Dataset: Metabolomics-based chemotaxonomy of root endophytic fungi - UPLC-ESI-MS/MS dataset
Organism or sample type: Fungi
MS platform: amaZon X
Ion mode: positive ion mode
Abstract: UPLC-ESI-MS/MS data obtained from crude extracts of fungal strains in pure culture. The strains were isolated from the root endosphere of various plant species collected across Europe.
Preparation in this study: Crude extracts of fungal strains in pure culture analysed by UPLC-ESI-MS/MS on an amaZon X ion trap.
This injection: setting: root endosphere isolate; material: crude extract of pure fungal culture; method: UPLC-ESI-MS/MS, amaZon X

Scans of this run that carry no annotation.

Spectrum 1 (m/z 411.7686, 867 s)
{"Mz": [267.1595,268.1312,269.1480,309.2054,335.2714,375.2937,393.2654,394.2928],
 "relInt": [5,10,14,4,7,4,100,25]}

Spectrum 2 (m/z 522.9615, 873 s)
{"Mz": [151.0634,195.0207,270.3045,296.2215,298.3331,299.2501,395.3015,433.2600,439.1779,441.1364,458.0530,465.1654,477.2041,500.1936,504.4485,506.0407,506.3073,507.4161],
 "relInt": [19,6,69,6,100,29,10,6,20,11,6,6,6,8,7,6,7,9]}

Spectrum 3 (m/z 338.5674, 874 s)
{"Mz": [109.0978,121.0914,123.1272,135.0762,137.1205,149.0883,163.1551,177.1103,191.1676,205.1594,247.2091,265.0749,268.2704,303.2915,304.2445,320.2252,321.3017,322.3466],
 "relInt": [12,8,6,9,7,18,16,7,11,6,9,5,10,90,7,8,100,15]}

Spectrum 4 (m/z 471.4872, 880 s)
{"Mz": [172.1279,173.0457,174.1264,208.1356,258.9787,285.9395,286.2365,287.9309,288.3161,291.3000,319.2532,329.2201,395.1279,451.2105,469.3980],
 "relInt": [100,10,5,5,5,19,4,9,4,4,4,5,6,5,51]}

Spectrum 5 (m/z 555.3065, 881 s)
{"Mz": [255.1449,282.2756,283.2504,298.2884,299.2947,300.2922,310.1611,313.1795,385.0707,408.0011,505.8036,509.2936,511.2610,535.4489,536.4032,536.5889,537.4680,539.3073],
 "relInt": [7,12,9,100,27,28,11,19,6,5,6,4,22,6,30,7,19,5]}

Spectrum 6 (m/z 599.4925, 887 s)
{"Mz": [266.1780,283.2965,291.1483,371.2496,419.2791,432.2179,433.2258,475.2333,484.3767,493.2228,511.2324,515.3037,555.2314,579.4396,580.1890,580.5344,582.3566,597.5021],
 "relInt": [18,16,16,39,32,100,51,41,24,23,27,24,56,44,22,29,26,65]}

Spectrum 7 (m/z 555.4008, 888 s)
{"Mz": [281.2322,282.2830,298.2626,299.2661,326.1936,371.1592,405.1023,408.0124,439.3448,449.2258,509.2316,511.2175,536.3816,536.6021,537.4357,538.4016,550.6564,553.3336],
 "relInt": [21,22,93,19,18,26,26,49,18,16,20,49,100,28,52,35,39,17]}

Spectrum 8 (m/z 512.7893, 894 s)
{"Mz": [197.1432,213.0614,215.2387,255.1179,256.1639,282.9905,303.0143,327.1414,371.1811,379.1191,395.0529,477.2947,494.2446,495.0695,495.2657,511.2206],
 "relInt": [5,7,6,75,24,4,7,6,5,5,4,4,7,4,9,100]}

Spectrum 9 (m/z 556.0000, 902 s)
{"Mz": [298.2464,299.3177,310.1801,371.2093,379.2297,408.0068,408.8796,410.2765,449.1564,467.1324,511.2064,521.2882,536.0239,536.4618,537.4548,537.6089,538.4463,539.3249],
 "relInt": [29,8,8,7,8,20,6,7,5,9,22,7,6,100,48,8,9,8]}

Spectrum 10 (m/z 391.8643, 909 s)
{"Mz": [148.9964,171.0704,173.0917,174.0953,209.0995,211.1499,225.0724,237.0876,251.0437,265.1145,266.1187,267.1276,268.0627,269.1766,307.1328,321.1223,335.1973,373.3646],
 "relInt": [7,13,48,8,7,8,10,8,9,100,78,58,12,8,7,8,8,10]}

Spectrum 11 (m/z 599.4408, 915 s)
{"Mz": [263.2590,313.2330,314.1998,315.1298,432.2962,467.2465,511.3041,537.2634,538.3915,552.4553,553.3403,555.2758,556.2391,580.4868,581.2064,582.3898,582.7034,597.4529],
 "relInt": [23,60,89,57,46,42,31,55,28,28,35,100,20,48,34,22,20,91]}

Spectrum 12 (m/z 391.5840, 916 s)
{"Mz": [128.1158,149.0166,173.0564,211.1005,221.0332,237.1433,251.1117,263.1668,265.1129,266.1262,267.1012,279.0820,307.0760,321.2071,331.1442,372.3954,373.2387,375.3081],
 "relInt": [7,16,22,8,8,8,9,8,100,72,59,16,13,17,9,10,18,7]}

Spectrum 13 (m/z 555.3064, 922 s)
{"Mz": [280.3465,281.2161,298.3028,299.2698,310.2858,317.2368,328.2713,408.0003,408.2639,439.2626,449.1490,450.2044,483.3968,493.4548,507.2856,511.2348,536.4917,537.5084],
 "relInt": [9,9,37,23,25,10,10,24,9,10,9,10,10,10,11,27,100,12]}

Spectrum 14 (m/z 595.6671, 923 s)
{"Mz": [255.0963,271.1438,313.1867,314.1265,469.2062,509.2435,510.2075,511.1935,577.1974,578.1903],
 "relInt": [28,19,100,17,8,8,4,6,31,10]}

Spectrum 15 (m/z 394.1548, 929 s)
{"Mz": [134.0996,199.0924,211.1240,213.0646,241.1736,249.1324,251.1045,253.1266,267.1640,268.1435,269.1753,283.1931,309.1828,322.2820,323.1909,335.2383,375.3080],
 "relInt": [20,10,7,6,5,5,8,4,26,100,38,5,7,5,10,16,7]}

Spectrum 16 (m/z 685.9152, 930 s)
{"Mz": [239.0842,271.3032,347.0858,355.3031,370.2717,395.7407,405.0744,465.2412,511.1154,513.3988,515.2832,599.1515,599.3658,600.2987,626.1481,628.4907,648.4906,684.2217],
 "relInt": [31,33,54,20,46,34,44,24,35,20,100,68,32,20,31,39,34,20]}

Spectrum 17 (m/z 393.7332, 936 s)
{"Mz": [199.0781,211.0574,251.1140,267.1723,268.1353,269.1028,335.2305],
 "relInt": [6,5,5,26,100,33,14]}

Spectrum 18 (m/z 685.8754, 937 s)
{"Mz": [228.0217,256.9594,269.0214,310.2719,311.2094,325.8655,391.1462,399.3970,433.2720,436.0847,465.1782,598.1527,599.1776,600.0222,643.2229,648.3662,666.5535,683.3071],
 "relInt": [24,37,18,21,14,14,13,11,30,20,33,36,100,17,30,18,17,23]}

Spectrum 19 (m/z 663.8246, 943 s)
{"Mz": [495.2296,496.2669,551.2954,552.2823,553.2853,607.3396,608.2844],
 "relInt": [26,14,82,37,4,100,23]}

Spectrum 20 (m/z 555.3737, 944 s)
{"Mz": [280.1831,281.1213,298.2618,299.2570,310.2192,311.2981,327.1519,407.9780,409.0951,427.1964,449.1504,467.2563,494.3359,511.1210,511.3160,512.1768,536.4645,537.4718],
 "relInt": [19,13,13,14,21,16,17,41,20,12,17,17,14,21,17,18,100,55]}

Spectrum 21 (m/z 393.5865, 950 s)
{"Mz": [134.1240,199.0958,211.1028,251.0846,267.1471,268.1280,269.2015,309.1625,335.2705],
 "relInt": [4,8,8,6,22,100,34,6,12]}

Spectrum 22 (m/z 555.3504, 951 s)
{"Mz": [280.2356,298.2264,299.3168,310.1096,313.1230,327.2043,342.2714,351.9198,371.2042,408.0344,423.1995,467.1371,511.2288,512.1870,517.4143,536.4572,537.2277,537.5492],
 "relInt": [20,66,23,19,23,29,27,23,29,50,25,30,61,19,21,100,43,27]}

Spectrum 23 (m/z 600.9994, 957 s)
{"Mz": [349.1452,350.1727,545.4276,599.2207],
 "relInt": [34,6,5,100]}

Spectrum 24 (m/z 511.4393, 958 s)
{"Mz": [256.2946,283.1233,300.2285,324.3642,325.1951,327.1904,371.2047,423.1651,444.2382,450.4893,451.2896,463.3907,467.1734,468.1773,493.2895,494.2444,495.2432,509.1919],
 "relInt": [37,34,26,22,23,47,26,51,21,21,22,21,100,55,65,28,66,44]}

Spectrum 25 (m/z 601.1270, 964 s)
{"Mz": [349.1547,599.2086],
 "relInt": [12,100]}

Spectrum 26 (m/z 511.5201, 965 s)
{"Mz": [182.9905,243.0693,256.2886,283.1559,285.2554,303.0951,327.0624,328.1554,385.2054,405.1610,423.1217,425.0829,449.2311,467.1939,468.1745,493.4537,494.1712,495.3783],
 "relInt": [29,28,39,60,29,52,47,41,36,57,62,30,52,100,35,28,28,51]}

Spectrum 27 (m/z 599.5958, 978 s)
{"Mz": [255.1501,298.2414,301.2222,311.1066,313.1374,314.2890,324.3022,405.1265,417.2404,433.2307,512.2276,537.0531,538.1196,553.5342,555.1968,581.3171,582.3546,597.4884],
 "relInt": [25,18,13,13,76,37,25,17,14,49,17,14,14,18,100,24,16,36]}

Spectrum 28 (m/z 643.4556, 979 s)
{"Mz": [257.1039,259.0949,367.0795,473.1846,474.1031,475.0328,475.2153,493.1732,494.2993,531.2852,537.2721,555.2163,557.1897,581.2906,599.2689,600.3846,624.2277,625.2291],
 "relInt": [22,39,16,100,90,70,40,28,19,18,18,42,21,33,92,23,16,23]}

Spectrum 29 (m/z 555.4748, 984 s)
{"Mz": [281.0961,298.1789,310.2725,311.2338,327.1316,371.2363,407.9675,449.1931,461.3857,477.4593,493.2011,511.1679,519.3414,519.4586,520.3630,535.3472,536.4636,537.3784],
 "relInt": [14,15,25,20,14,13,16,14,28,14,23,58,100,22,48,21,53,24]}

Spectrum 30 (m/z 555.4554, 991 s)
{"Mz": [255.2276,299.2230,311.3156,328.2245,347.1336,351.9098,371.2216,408.0043,449.2283,467.1945,468.2585,493.2378,511.1847,512.2516,519.4248,520.4564,536.5607,537.4590],
 "relInt": [15,21,15,22,16,18,25,100,35,24,16,19,80,20,23,16,98,25]}

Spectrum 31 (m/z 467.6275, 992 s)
{"Mz": [177.0675,239.0484,240.0361,257.1345,259.0184,283.1187,337.1677,338.1430,339.0662,345.2973,355.1094,421.3855,423.1941,447.3639,448.3365,449.1726,451.3758,463.2757],
 "relInt": [38,39,28,57,48,88,61,43,34,30,51,46,58,35,27,41,100,37]}

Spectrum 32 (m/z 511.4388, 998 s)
{"Mz": [151.0530,220.9721,256.2524,271.1546,283.2791,289.1523,303.0764,305.0315,327.1753,340.0845,380.2721,467.1703,468.3342,493.1332,493.4204,494.2722,495.2314,495.3864],
 "relInt": [27,23,41,29,27,24,27,25,73,23,23,100,30,32,42,41,94,27]}

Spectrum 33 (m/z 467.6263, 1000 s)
{"Mz": [239.0798,259.0879,283.1530,299.1053,305.2333,311.0915,335.1793,337.2905,355.0127,376.3468,383.0827,405.1810,421.2411,423.2153,449.1143,450.9597,451.2685,463.3373],
 "relInt": [54,35,94,22,35,31,24,22,44,22,27,23,31,42,48,21,100,43]}

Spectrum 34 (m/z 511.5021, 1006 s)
{"Mz": [283.2155,303.0693,317.1179,327.1420,342.3286,371.0998,381.2108,443.2415,467.1886,468.2136,492.2897,493.3106,493.5941,494.5034,494.8181,495.3771,500.2719,501.3032],
 "relInt": [37,78,22,100,25,22,24,27,91,32,26,47,25,53,29,55,24,35]}

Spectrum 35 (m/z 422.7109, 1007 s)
{"Mz": [134.0937,148.1158,296.1738,322.2204,336.2697,337.2464,338.2724,350.2427],
 "relInt": [25,11,6,8,100,37,7,13]}

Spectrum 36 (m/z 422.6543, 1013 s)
{"Mz": [134.1340,148.0832,296.2030,322.2570,336.2492,337.2740,350.2786,351.2729],
 "relInt": [21,12,5,9,100,31,13,10]}

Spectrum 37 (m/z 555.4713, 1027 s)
{"Mz": [177.1109,281.2607,347.0793,351.9058,365.1472,371.1417,408.0096,408.8972,426.3842,441.1496,467.0853,511.2183,521.3033,536.3225,536.5450,537.2923,539.4583,553.2522],
 "relInt": [12,11,12,23,13,19,100,16,13,13,20,69,12,30,22,51,21,22]}

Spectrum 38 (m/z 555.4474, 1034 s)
{"Mz": [313.1903,316.9878,327.3162,347.0849,351.9433,377.2513,407.9784,412.3705,423.0451,449.2285,486.7515,499.3896,511.1802,513.0736,536.5884,537.4510,538.5920,539.3664],
 "relInt": [17,13,23,11,15,10,100,11,11,14,10,11,68,14,48,15,19,16]}

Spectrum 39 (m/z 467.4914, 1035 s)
{"Mz": [163.1503,195.0509,239.1413,259.0377,283.1494,337.1995,355.0204,388.1781,396.6509,405.2267,407.1697,421.2704,423.3205,448.3088,449.3222,450.2415,451.3029,464.1062],
 "relInt": [38,43,67,91,83,71,70,44,38,36,37,100,87,45,53,53,70,40]}

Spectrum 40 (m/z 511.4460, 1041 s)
{"Mz": [177.0844,202.0531,283.0697,303.0425,326.8356,327.1708,332.3475,361.1178,443.1408,449.1374,450.3046,455.3131,461.3036,465.2740,467.1481,493.2975,494.7303,495.3208],
 "relInt": [25,19,49,19,26,66,19,19,25,20,19,25,23,29,100,39,20,63]}

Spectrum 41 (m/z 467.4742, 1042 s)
{"Mz": [191.1674,198.9088,239.0970,259.1346,283.1635,311.0865,335.1447,337.1664,341.2389,362.1757,421.2052,422.3658,423.2038,425.3940,440.1668,449.1809,451.4307,463.2653],
 "relInt": [37,41,32,97,60,52,27,80,31,28,61,31,100,29,28,34,73,48]}

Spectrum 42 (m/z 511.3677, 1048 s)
{"Mz": [259.0574,283.1820,303.0792,327.2247,329.2335,405.1265,423.1577,444.2756,450.2092,452.3058,465.3314,467.1668,469.1989,493.3023,494.3904,495.2393,508.3244,509.3229],
 "relInt": [25,44,36,100,24,45,28,22,22,27,28,85,42,35,36,67,32,27]}

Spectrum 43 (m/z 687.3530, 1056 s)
{"Mz": [268.9422,354.9962,356.0100,357.0034,429.0446,430.0703,431.0118,432.0696,432.9908,515.3167,555.1821,581.2932,600.2307,643.2966,644.3113,668.4238,669.2819,685.3851],
 "relInt": [10,17,14,21,66,100,54,22,11,15,12,12,56,62,13,19,13,14]}

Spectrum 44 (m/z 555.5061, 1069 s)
{"Mz": [269.1156,292.1472,328.3357,345.1781,351.9206,371.2009,393.2233,412.1780,419.3970,511.2291,512.2439,521.4138,535.5581,536.4462,537.1580,537.4746,538.0247,539.2172],
 "relInt": [22,19,21,21,22,69,21,18,19,42,18,19,37,100,20,19,24,41]}

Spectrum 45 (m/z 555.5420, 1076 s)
{"Mz": [298.2617,307.0144,314.1140,371.1062,407.9739,423.1385,493.2838,511.2446,513.2585,514.8970,523.8040,532.5455,534.2858,535.8657,536.4664,537.2601,539.3252,545.3559],
 "relInt": [41,26,23,25,33,22,35,100,27,34,32,28,26,26,66,41,31,26]}

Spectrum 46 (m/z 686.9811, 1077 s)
{"Mz": [269.8912,271.0085,355.0373,356.0048,356.9710,358.9530,359.9830,375.3008,429.0645,430.0556,431.0259,431.9954,643.2479,667.1790,667.6221],
 "relInt": [6,7,23,17,8,5,7,4,89,100,59,16,11,4,6]}

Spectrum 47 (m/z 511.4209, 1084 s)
{"Mz": [303.0814,368.1011,382.1780,413.1579,420.3071,460.2424,461.3178,467.1915,477.4908,489.1479,489.7125,490.2136,491.3517,492.3405,495.1823,503.2541,507.4796,509.1126],
 "relInt": [50,25,31,27,25,24,24,100,33,29,36,48,25,28,22,29,23,23]}

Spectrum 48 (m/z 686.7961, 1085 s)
{"Mz": [324.8521,355.0258,356.0431,357.0336,360.9464,363.7417,374.1037,429.0290,430.0225,431.0244,432.0659,537.1655,599.2830,643.1404,673.1016,674.8377,678.1482,683.4000],
 "relInt": [7,23,25,10,7,5,5,73,100,65,14,5,6,7,5,5,5,7]}

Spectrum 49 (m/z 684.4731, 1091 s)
{"Mz": [268.9362,355.0369,358.8922,359.6736,429.0597,430.0451,430.9678,664.5854,665.3199,673.0811],
 "relInt": [6,16,5,4,100,31,6,11,5,4]}

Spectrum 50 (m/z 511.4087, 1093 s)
{"Mz": [301.1714,303.1548,357.0981,371.0992,413.3145,448.3659,460.8968,467.0819,469.3908,473.8256,490.2106,490.7117,491.6844,493.2376,494.0406,495.2307,504.4924,508.5402],
 "relInt": [91,100,64,56,73,56,58,57,93,65,67,70,69,51,51,78,64,64]}

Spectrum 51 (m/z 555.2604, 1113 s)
{"Mz": [235.0192,317.1965,361.8894,454.1318,455.1451,467.2806,492.6992,493.2297,493.8460,494.3120,497.0779,511.2078,531.0954,532.9521,533.8722,536.3197,537.1619,545.8798],
 "relInt": [41,46,46,30,36,42,40,39,33,50,56,100,39,62,35,52,36,33]}

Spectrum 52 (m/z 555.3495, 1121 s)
{"Mz": [361.8817,367.9904,405.1615,423.1961,455.1665,491.2205,511.2625,519.7775,526.0505,529.9657,530.8529,531.3785,533.3798,534.3838,535.5295,542.8350,546.7450,553.6692],
 "relInt": [21,21,31,20,29,22,100,41,22,24,31,29,35,20,29,26,28,37]}

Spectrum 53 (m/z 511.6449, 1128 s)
{"Mz": [302.1026,466.0911,467.2345,487.0798,488.9088,489.8777,491.1453,491.4862,491.8246,492.3565,492.9785,493.2033,493.8944,494.2428,496.7899,502.7981,506.1173,509.7884],
 "relInt": [33,38,100,43,41,56,25,34,46,34,31,24,27,37,47,27,25,28]}

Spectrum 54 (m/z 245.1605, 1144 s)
{"Mz": [120.0863,123.1155,138.1265,144.0510,153.1469,153.9595,161.0844,171.0743,172.8372,186.2097,189.1934,199.1504,201.0546,213.8969,215.0380,216.1139,217.0814,227.0076],
 "relInt": [90,9,10,26,7,7,10,14,9,32,10,16,10,15,40,12,100,10]}

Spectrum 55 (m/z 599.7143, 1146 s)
{"Mz": [175.0530,191.0220,227.0217,265.1785,307.1785,362.1158,379.0531,445.3864,447.3344,477.7408,526.4304,545.7722,565.8031,566.5222,575.2098,580.9110,582.1478,583.7715],
 "relInt": [46,35,37,74,32,37,62,100,31,64,38,45,42,37,52,64,49,39]}

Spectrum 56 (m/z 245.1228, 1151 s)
{"Mz": [120.1038,131.0781,154.1156,157.0789,172.9982,175.1466,185.0017,199.1745,201.1096,203.1174,209.0493,215.0772,216.0164,217.0852,225.1641,226.9725,228.0656,229.0807],
 "relInt": [100,11,7,11,20,8,7,8,43,7,10,48,10,88,14,10,12,12]}

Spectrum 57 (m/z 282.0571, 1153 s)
{"Mz": [135.0438,139.9905,149.1761,163.1603,171.0219,177.1311,196.2095,205.0233,235.0362,245.1781,247.2222,248.2129,253.7717,259.8602,263.2281,264.3080,265.1975,266.1854],
 "relInt": [29,10,43,26,17,16,10,13,26,9,100,13,9,21,30,9,66,10]}

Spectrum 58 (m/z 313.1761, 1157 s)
{"Mz": [111.1458,125.0681,134.9857,154.0843,159.1707,176.9906,200.9284,225.0845,227.0172,237.1414,238.9370,240.0533,249.8344,251.8707,257.1143,257.3062,266.2717,294.8614],
 "relInt": [86,100,35,36,37,34,29,29,86,100,44,35,65,39,37,43,51,37]}

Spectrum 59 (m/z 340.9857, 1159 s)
{"Mz": [111.1037,123.0923,135.0178,149.0918,173.1295,195.0843,267.3032,279.0844,281.0099,283.0385,285.0217,285.3515,293.8827,295.7889,305.1469,322.0020,323.6779,325.2028],
 "relInt": [79,39,45,45,88,44,40,33,70,41,28,35,54,42,52,100,34,49]}

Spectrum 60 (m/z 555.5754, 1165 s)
{"Mz": [357.0843,463.9591,511.1779,516.1779,538.6317,539.6157,546.4591],
 "relInt": [12,17,34,28,27,100,26]}

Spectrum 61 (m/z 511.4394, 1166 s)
{"Mz": [309.1468,337.0219,363.6864,381.6938,383.0528,383.6706,385.3919,387.6956,391.4338,418.6559,419.1750,464.6642,485.2152,485.3931,488.8282,496.6783,502.2408,506.6158],
 "relInt": [39,39,43,39,100,63,63,34,40,60,63,40,46,36,36,42,41,50]}
